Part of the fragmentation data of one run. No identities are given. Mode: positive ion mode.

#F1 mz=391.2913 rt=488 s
x <- c(95.075, 95.081, 95.087, 102.131, 107.087, 135.121, 157.099, 169.085, 171.122, 173.097, 196.108, 201.129, 209.124, 210.126, 219.095, 221.121, 223.137, 227.139, 275.164, 286.165, 331.180, 345.407)
I <- c(229, 331, 246, 291, 999, 202, 220, 314, 237, 215, 237, 367, 493, 215, 278, 224, 264, 336, 251, 188, 291, 184)

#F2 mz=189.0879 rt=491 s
x <- c(105.065, 117.062, 128.055, 131.048, 133.099, 152.038)
I <- c(710, 368, 841, 789, 920, 999)

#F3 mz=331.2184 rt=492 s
x <- c(95.038, 95.044, 95.075, 95.081, 105.059, 105.065, 105.072, 109.027, 123.109, 123.116, 131.077, 131.084, 131.091, 143.060, 143.067, 143.075, 143.083, 143.090, 145.087, 145.095, 145.103, 147.106, 147.114, 147.122, 158.096, 158.104, 172.087, 262.132)
I <- c(396, 423, 468, 495, 657, 702, 459, 531, 450, 558, 729, 999, 657, 594, 693, 891, 954, 720, 720, 765, 432, 540, 675, 540, 405, 378, 405, 387)

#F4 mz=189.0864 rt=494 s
x <- c(103.051, 103.128, 119.056, 131.077, 134.067)
I <- c(999, 937, 937, 562, 780)

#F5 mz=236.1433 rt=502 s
x <- c(95.075, 95.081, 95.087, 100.921, 100.928, 102.111, 102.118, 102.124, 102.131, 102.137, 105.052, 105.059, 105.065, 105.072, 107.047, 117.055, 117.062, 117.068, 119.084, 119.090, 127.108, 137.085, 145.095, 145.103, 157.091, 159.111, 205.084, 205.094)
I <- c(602, 999, 729, 365, 396, 491, 539, 761, 872, 539, 428, 682, 619, 412, 396, 365, 523, 317, 460, 349, 396, 333, 460, 333, 349, 333, 349, 365)

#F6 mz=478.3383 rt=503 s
x <- c(102.124, 102.131, 107.080, 107.087, 121.088, 121.095, 121.102, 132.097, 143.067, 143.075, 151.069, 151.077, 157.099, 173.089, 178.138, 178.147, 179.140, 179.148, 201.147, 239.134, 239.143, 260.131, 281.170, 283.154, 283.165, 411.661, 411.687, 411.764)
I <- c(323, 338, 463, 463, 294, 419, 287, 294, 287, 316, 367, 367, 294, 360, 323, 309, 470, 367, 279, 330, 279, 309, 279, 301, 397, 999, 999, 529)

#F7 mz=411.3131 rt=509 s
x <- c(95.081, 95.087, 107.080, 119.084, 123.116, 133.091, 147.114, 175.100, 189.119, 197.123, 199.143, 209.124, 211.103, 223.137, 234.093, 241.151, 249.126, 255.166, 279.203, 286.187, 393.302)
I <- c(573, 589, 720, 599, 442, 505, 368, 999, 389, 479, 405, 410, 536, 515, 400, 400, 762, 820, 389, 831, 373)

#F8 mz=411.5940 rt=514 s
x <- c(107.080, 107.087, 109.114, 110.104, 133.091, 133.099, 135.069, 135.077, 135.106, 135.114, 155.084, 157.091, 183.106, 183.114, 183.123, 187.072, 187.080, 187.089, 187.098, 195.113, 195.122, 211.131, 211.140, 211.150, 211.159, 391.277, 391.290, 391.302)
I <- c(629, 747, 440, 448, 834, 834, 787, 755, 496, 480, 456, 433, 598, 928, 747, 582, 637, 559, 448, 621, 433, 629, 999, 826, 480, 629, 787, 488)

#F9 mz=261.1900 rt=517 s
x <- c(96.093, 97.964, 97.970, 107.080, 118.924, 135.106, 157.083, 159.087, 162.033, 168.087, 175.083, 175.108, 178.070, 187.054, 190.116, 202.103, 203.116, 229.106, 237.095, 259.169)
I <- c(454, 527, 599, 745, 490, 563, 490, 581, 418, 490, 872, 999, 381, 436, 509, 472, 763, 545, 400, 454)

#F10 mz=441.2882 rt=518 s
x <- c(95.050, 105.065, 105.072, 121.095, 121.102, 121.109, 123.109, 123.116, 133.091, 133.099, 133.106, 147.106, 147.114, 147.122, 173.097, 173.105, 173.114, 199.108, 199.117, 199.126, 199.135, 199.143, 209.143, 215.127, 215.136, 221.121, 411.661, 411.687)
I <- c(643, 627, 565, 929, 953, 589, 651, 674, 775, 999, 775, 643, 929, 619, 651, 651, 619, 829, 736, 573, 713, 736, 596, 658, 751, 581, 589, 743)

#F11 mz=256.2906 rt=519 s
x <- c(97.023, 97.029, 101.055, 101.062, 107.073, 107.080, 107.087, 119.077, 119.084, 135.092, 135.099, 135.106, 143.090, 143.098, 145.095, 155.076, 155.084, 157.099, 157.107, 159.063, 159.071, 167.026, 167.035, 175.117, 188.098, 213.111, 213.120, 226.948)
I <- c(805, 721, 999, 833, 611, 943, 611, 888, 611, 666, 805, 833, 694, 583, 555, 999, 833, 721, 611, 666, 805, 833, 694, 611, 583, 943, 805, 611)

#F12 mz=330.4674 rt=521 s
x <- c(95.075, 95.081, 95.087, 95.094, 107.087, 109.100, 117.068, 123.116, 126.022, 172.121, 185.096, 222.038, 254.274, 264.234, 264.275, 266.292, 271.269, 282.278)
I <- c(463, 999, 992, 483, 596, 470, 324, 245, 238, 265, 516, 337, 337, 284, 324, 304, 291, 536)

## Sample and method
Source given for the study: Fungi
MS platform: micrOTOF
Preparation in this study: Crude extracts of fungal pure cultures analysed by UPLC-HR-ESI-MS/MS on a micrOTOF instrument.
Method: UPLC-HR-ESI-MS/MS micrOTOF
Material: crude extract of pure culture
Setting: root endosphere of plants, Europe
Title: Metabolomics-based chemotaxonomy of root endophytic fungi - UPLC-HR-ESI-MS/MS dataset
